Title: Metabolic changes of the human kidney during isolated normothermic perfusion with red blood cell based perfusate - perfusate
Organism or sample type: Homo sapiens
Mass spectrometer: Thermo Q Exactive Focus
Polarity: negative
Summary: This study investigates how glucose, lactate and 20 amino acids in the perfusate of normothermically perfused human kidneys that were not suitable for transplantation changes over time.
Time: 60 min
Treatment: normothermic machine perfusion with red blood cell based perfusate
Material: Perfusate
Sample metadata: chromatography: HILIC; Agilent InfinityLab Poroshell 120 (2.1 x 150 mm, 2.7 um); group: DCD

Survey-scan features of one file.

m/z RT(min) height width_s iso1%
87.009 2.02 4.3e6 8 3
351.220 2.02 2.0e6 2 18
241.217 2.02 1.8e6 2 14
291.209 2.02 1.2e6 2 18
151.051 2.02 1.2e6 3 7
80.917 2.02 8.8e5 8 -
94.981 2.02 7.8e5 8 -
315.254 2.02 5.9e5 2 25
114.934 2.02 5.0e5 8 -
278.995 2.02 4.4e5 2 -
277.217 2.02 4.0e5 2 20
115.040 2.02 3.6e5 9 -
217.061 2.02 3.4e5 8 -
225.008 2.02 2.9e5 2 -
254.371 2.02 2.5e7 2 15
253.365 2.02 5.7e6 2 -
322.055 2.02 4.1e6 9 7
227.202 2.02 3.1e6 2 13
350.359 2.02 8.9e5 2 16
314.392 2.02 8.0e5 2 17
78.919 2.02 7.6e5 8 -
252.359 2.02 6.5e5 2 -
290.348 2.02 3.5e5 2 -
130.974 2.04 8.1e6 3 3
277.144 2.04 1.8e6 2 17
92.928 2.04 1.6e6 117 -
94.925 2.04 1.0e6 124 -
199.170 2.04 7.5e5 3 15
380.014 2.04 3.6e5 5 12
171.139 2.05 1.6e6 3 9
157.123 2.05 1.1e7 3 10
129.056 2.06 5.2e6 6 6
293.176 2.06 1.2e6 3 18
421.070 2.06 5.9e5 4 15
169.123 2.06 3.7e5 5 12
329.152 2.06 3.6e5 3 19
385.093 2.06 3.0e5 6 15
203.129 2.07 3.5e5 6 12
143.108 2.08 3.8e7 5 9
392.044 2.10 3.9e5 7 7
389.044 2.12 9.4e6 7 12
353.067 2.12 4.0e6 7 11
309.077 2.12 7.2e5 7 10
416.063 2.12 6.8e5 8 -
129.092 2.15 6.9e5 9 -
141.092 2.20 4.1e6 13 9
194.906 2.21 1.5e6 67 -
187.134 2.28 1.7e6 20 -
115.076 2.32 6.6e5 22 7
185.118 2.32 2.9e5 26 -
171.102 2.35 3.2e5 39 -
134.865 2.38 5.2e5 73 -
195.079 2.74 2.0e6 40 -
197.076 2.74 6.4e5 36 -
171.008 3.16 2.0e6 8 -
151.026 3.17 2.4e6 29 -
135.031 3.18 8.5e6 29 -
173.005 3.19 7.0e5 27 5
171.008 3.20 2.1e6 4 6
136.034 3.27 3.7e5 27 -
74.940 3.35 3.0e5 48 -
123.949 3.36 6.1e5 46 -
125.946 3.40 6.2e5 43 -
108.920 3.40 3.5e5 43 -
193.979 3.41 1.5e6 39 -
89.970 3.41 8.5e5 48 -
330.919 3.41 4.2e5 48 -
144.970 3.42 1.2e6 43 -
142.973 3.43 3.5e6 44 -
140.976 3.43 3.4e6 44 -
195.976 3.43 2.1e6 39 -
87.973 3.43 1.2e6 46 -
197.973 3.43 1.1e6 38 -
70.946 3.44 1.9e6 50 -
72.943 3.44 1.6e6 51 -
198.954 3.45 4.1e5 46 -
106.923 3.46 3.3e5 43 -
208.935 3.56 5.0e5 75 -
158.939 3.61 7.2e5 68 2
252.941 3.61 4.4e5 51 -
166.835 3.64 3.1e5 24 -
220.971 3.65 6.5e5 72 -
164.839 3.65 7.7e5 60 -
162.842 3.65 7.0e5 73 -
148.028 3.67 5.0e6 32 4
251.013 3.69 2.7e5 23 -
98.967 3.70 4.5e5 139 -
488.999 3.71 1.7e6 17 16
96.970 3.71 1.2e6 140 -
174.964 3.72 6.9e5 22 11
321.041 3.72 9.8e5 20 -
238.913 3.73 3.1e5 39 -
165.019 3.74 1.0e6 49 8
159.939 3.74 4.2e5 33 -
160.935 3.75 1.6e6 30 -
131.071 3.78 8.3e6 21 6
146.046 3.97 4.1e5 53 -
203.129 3.97 5.2e5 46 -
112.052 4.02 8.5e6 29 4
175.047 4.04 3.6e5 28 -
132.900 4.08 7.4e5 56 -
134.895 4.10 1.3e7 56 -
136.892 4.10 3.8e6 56 -
135.895 4.10 1.4e6 57 -
137.892 4.10 3.2e5 54 -
125.024 4.17 7.6e5 32 6
135.971 4.17 4.3e5 97 -
199.038 4.19 5.0e5 41 -
119.947 4.22 5.0e5 70 -
146.966 4.36 2.4e6 89 -
223.082 4.73 3.0e5 45 -
121.031 5.02 2.9e5 81 -
243.899 5.09 4.7e5 147 -
89.002 5.45 2.8e5 4 -
89.002 5.48 2.9e5 3 -
185.012 5.50 4.0e5 51 -
115.021 5.50 3.0e5 56 -
146.983 5.52 5.5e5 68 -
89.024 5.52 9.4e7 49 -
187.042 5.52 2.9e7 41 -
186.045 5.52 6.7e6 40 -
186.104 5.52 2.2e6 329 -
158.072 5.52 9.3e5 329 -
189.046 5.52 3.4e5 38 -
91.028 5.54 6.0e5 49 5
89.047 5.55 3.1e5 2 -
90.028 5.58 3.2e6 49 -
288.986 5.59 3.1e5 43 -
89.002 5.59 3.1e5 2 -
200.119 5.59 6.5e5 451 -
376.110 5.59 4.2e5 48 -
188.045 5.60 1.9e6 40 -
201.038 5.60 1.7e6 43 -
147.093 5.60 1.2e6 328 10
89.047 5.61 3.1e5 5 -
89.002 5.62 2.9e5 9 -
89.047 5.66 2.9e5 4 -
171.027 5.67 9.9e5 65 -
121.031 5.70 2.9e5 24 -
214.135 5.76 3.2e5 421 -
133.077 6.62 4.1e5 281 -
103.040 6.74 2.3e6 41 5
201.057 6.74 3.3e5 41 -
115.007 7.00 1.0e6 28 -
186.104 7.14 1.8e6 6 -
186.103 7.30 1.8e6 220 -
277.073 7.31 9.0e5 46 -
73.029 7.39 8.0e5 423 -
115.007 7.45 8.8e5 4 -
115.007 7.55 8.6e5 14 -
283.030 7.60 2.7e5 47 -
71.014 7.64 3.1e5 12 -
278.981 7.65 1.1e6 60 -
225.061 7.65 8.3e5 38 -
112.985 7.69 3.1e5 243 -
71.014 7.70 3.8e5 5 -
367.105 7.76 2.1e6 32 13
366.109 7.76 5.0e5 30 -
187.042 7.80 3.7e5 1 -
115.007 7.81 8.1e5 133 -
359.119 7.81 1.2e6 38 -
180.059 7.81 9.6e5 56 -
240.080 7.81 7.9e5 53 19
242.052 7.82 6.4e6 48 6
264.072 7.82 3.6e5 37 -
112.985 7.82 3.1e5 11 -
160.935 7.82 3.1e5 135 -
71.014 7.82 4.0e5 16 -
161.045 7.84 1.7e6 59 -
179.056 7.85 1.4e7 60 -
101.024 7.85 9.3e5 64 -
215.033 7.87 1.7e7 50 6
187.042 7.87 9.2e5 1 -
222.076 7.87 6.4e5 41 -
113.024 7.91 9.6e5 59 -
143.035 7.91 9.7e5 60 -
246.121 7.95 4.0e5 61 -
269.088 7.95 7.8e5 92 11
239.077 7.96 8.9e6 57 -
71.014 8.01 3.8e5 2 5
84.009 8.03 3.7e5 62 -
71.014 8.04 3.9e5 3 -
158.939 8.05 4.1e5 73 -
165.005 8.05 3.6e5 16 -
167.021 8.07 7.6e6 12 -
168.024 8.10 4.2e5 11 15
335.049 8.10 4.2e5 9 11
71.014 8.10 3.6e5 2 -
271.103 8.11 5.4e5 24 10
370.124 8.11 3.8e5 35 -
186.100 8.12 3.4e5 54 -
182.032 8.12 3.3e5 15 -
266.088 8.15 3.5e5 27 10
84.009 8.16 3.2e5 26 -
182.075 8.22 2.2e6 31 -
279.089 8.22 3.6e5 33 -
361.135 8.22 2.8e5 30 -
217.048 8.23 1.1e7 35 -
219.045 8.23 3.4e6 35 -
245.070 8.23 4.7e5 30 -
163.061 8.25 3.2e5 30 -
71.014 8.25 2.9e5 7 -
183.075 8.26 3.9e5 29 -
181.072 8.27 3.3e7 31 -
244.067 8.27 7.0e6 32 -
241.093 8.27 3.4e6 30 8
369.121 8.27 3.1e6 36 -
368.124 8.27 7.4e5 33 -
146.046 8.27 1.3e6 9 6
227.077 8.27 3.3e5 19 -
218.052 8.30 6.6e5 35 -
128.035 8.31 7.8e6 8 6
310.114 8.32 2.1e6 7 11
308.098 8.32 9.1e5 7 -
371.136 8.33 5.4e6 20 12
370.140 8.33 1.4e6 18 -
164.072 8.38 2.8e6 30 9
285.045 8.39 5.4e5 42 -
171.066 8.41 1.0e6 8 9
185.056 8.44 1.9e6 11 7
103.004 8.49 7.6e5 15 -
130.087 8.63 7.1e6 25 6
132.868 8.63 1.3e6 159 -
123.022 8.70 4.4e5 31 -
136.863 8.70 3.0e5 145 -
203.082 8.86 1.5e6 14 -
146.046 8.90 2.9e5 13 -
128.035 8.95 1.7e6 13 6
134.865 8.95 1.3e6 122 -
176.093 9.00 3.3e5 19 -
148.044 9.09 9.8e5 22 4
185.057 9.30 4.3e5 13 8
180.066 9.49 2.5e6 16 -
116.072 9.49 2.0e6 19 5
124.007 9.52 1.3e6 14 2
187.097 9.63 3.2e5 11 -
114.056 9.66 9.6e5 15 7
146.966 9.77 1.9e6 87 -
172.958 9.77 3.7e5 107 -
127.001 9.78 7.3e5 56 -
231.023 9.83 3.0e5 31 7
156.991 9.88 4.8e5 110 -
141.017 9.91 1.3e7 111 -
142.020 9.92 6.4e5 101 18
234.976 10.09 3.3e5 65 -
123.022 10.11 1.1e6 28 3
179.056 10.16 7.8e5 22 6
239.077 10.16 7.7e5 19 -
165.019 10.39 3.5e6 45 -
247.990 10.39 3.3e5 80 -
121.029 10.40 5.6e5 89 10
115.921 10.40 3.0e5 13 -
88.040 10.42 5.2e6 14 -
166.023 10.45 2.9e5 44 -
118.051 10.50 1.9e6 15 4
159.077 10.50 6.5e5 19 -
130.062 10.60 5.8e5 11 4
217.108 10.63 4.3e5 25 -
187.097 10.71 5.2e5 13 -
187.109 10.71 2.9e5 14 -
101.024 10.78 3.0e5 18 6
131.046 10.78 7.6e5 14 4
145.014 10.79 1.8e6 9 5
145.062 10.79 2.0e6 12 -
103.004 10.81 3.2e5 28 -
194.906 10.83 1.4e6 24 -
104.035 10.83 1.2e6 15 3
315.041 10.83 3.7e5 8 11
194.915 10.84 3.0e5 6 -
112.937 10.85 4.5e5 11 -
173.009 10.87 1.1e7 12 7
111.009 10.87 3.3e5 12 6
129.019 10.87 3.1e6 13 5
85.029 10.87 3.7e5 13 -
352.996 10.90 1.8e6 10 9
356.992 10.90 5.4e5 10 13
94.990 10.92 7.5e5 23 -
348.001 10.95 1.9e7 11 -
103.004 10.95 2.8e5 21 -
173.497 10.96 4.5e5 10 -
173.995 10.98 1.0e6 10 2
347.003 10.99 1.5e7 11 -
348.999 10.99 6.6e6 10 11
351.997 10.99 3.8e5 10 -
455.071 11.01 1.2e6 5 14
146.046 11.01 5.5e6 11 5
172.998 11.01 2.6e6 11 -
174.937 11.01 3.9e5 6 -
128.035 11.01 3.5e5 53 -
157.091 11.02 6.1e6 10 -
156.085 11.02 6.7e5 10 -
133.014 11.02 3.0e5 11 -
174.899 11.04 8.0e5 4 -
357.103 11.06 5.9e6 32 13
389.051 11.06 2.9e6 15 11
391.008 11.07 6.9e5 17 -
120.038 11.08 8.8e5 262 -
96.960 11.11 2.4e6 12 -
215.067 11.11 1.3e6 9 8
464.992 11.11 3.7e5 18 -
156.023 11.11 1.5e6 8 13
313.052 11.12 5.2e6 7 18
117.019 11.14 5.6e5 13 5
426.997 11.14 3.2e5 9 -
112.985 11.15 4.5e5 226 -
128.951 11.15 3.6e5 6 -
133.050 11.16 4.8e5 133 -
466.989 11.16 3.7e5 17 -
172.901 11.16 1.3e6 20 2
165.014 11.19 3.3e5 11 13
329.030 11.21 4.9e7 12 11
291.083 11.21 4.4e7 15 11
333.023 11.21 1.0e6 11 10
351.012 11.21 7.1e5 11 10
616.115 11.21 5.9e5 12 25
329.531 11.21 5.2e5 8 -
659.066 11.21 5.1e5 8 24
87.009 11.21 1.1e6 40 -
307.554 11.21 3.4e5 11 -
164.011 11.22 2.2e7 12 11
166.008 11.22 4.6e5 11 -
145.050 11.24 5.3e5 10 7
128.951 11.27 4.5e5 14 -
288.072 11.37 2.1e7 11 12
348.095 11.37 6.9e5 81 -
270.062 11.37 5.0e5 11 10
387.997 11.37 2.7e5 10 20
563.183 11.40 1.3e6 10 23
503.162 11.40 7.1e5 10 21
94.981 11.44 1.6e6 65 -
99.006 11.44 3.1e5 85 -
346.099 11.45 1.0e7 82 13
177.040 11.45 3.1e5 28 -
196.976 11.47 2.8e5 11 -
289.104 11.48 4.6e6 10 -
290.107 11.50 5.1e5 9 -
287.082 11.50 3.2e5 28 -
366.045 11.54 6.7e5 9 10
389.060 11.54 3.4e5 6 12
286.078 11.55 4.2e6 65 -
166.054 11.55 2.3e6 82 -
194.906 11.55 1.1e6 7 -
175.061 11.55 7.4e5 14 7
387.081 11.55 3.8e5 7 -
194.946 11.56 4.3e5 6 -
227.005 11.56 4.3e5 114 -
78.959 11.56 4.5e5 6 -
96.969 11.57 6.6e6 12 -
196.895 11.57 9.5e5 5 -
180.900 11.57 5.4e5 5 -
78.959 11.60 6.5e5 3 -
174.896 11.64 6.9e5 2 -
272.924 11.66 8.0e5 26 -
272.933 11.66 2.5e6 12 -
88.988 11.66 2.3e6 8 -
464.036 11.66 6.2e5 22 -
465.068 11.66 4.6e5 7 -
533.068 11.67 1.0e6 15 20
448.898 11.67 1.3e6 9 -
291.895 11.68 6.5e5 22 -
175.017 11.68 1.7e6 3 -
78.958 11.69 1.9e6 3 -
291.083 11.69 6.8e5 14 -
292.893 11.69 3.7e5 19 -
256.947 11.69 3.4e5 18 -
203.914 11.69 3.3e5 14 -
444.032 11.69 1.4e6 21 -
290.897 11.69 9.6e5 21 -
202.916 11.69 6.9e5 10 -
191.020 11.71 7.7e6 18 -
78.956 11.71 3.3e5 5 -
408.835 11.72 4.2e5 15 -
158.950 11.72 1.5e6 18 -
120.038 11.72 8.8e5 15 -
174.893 11.73 1.9e6 3 -
731.391 11.73 5.4e5 12 -
185.941 11.73 3.7e5 14 -
176.960 11.73 1.1e7 19 -
406.840 11.73 8.9e5 16 -
407.838 11.73 8.7e5 15 -
583.802 11.73 3.8e5 10 -
156.893 11.73 3.8e5 17 -
582.804 11.73 3.7e5 9 -
372.890 11.73 2.8e5 11 -
350.920 11.74 3.1e8 16 3
526.884 11.74 4.4e7 14 -
702.846 11.74 6.7e6 11 8
790.827 11.74 1.9e6 10 14
878.806 11.74 1.7e6 8 12
528.889 11.74 1.5e6 13 -
583.975 11.74 7.3e5 21 -
726.792 11.74 7.2e5 16 -
358.905 11.74 5.7e5 17 -
995.329 11.74 3.0e5 6 -
713.837 11.74 2.8e5 3 -
791.328 11.74 2.7e5 8 99
78.958 11.75 2.4e6 4 -
819.372 11.75 9.5e5 4 -
548.867 11.75 9.5e5 18 -
966.787 11.75 6.0e5 5 -
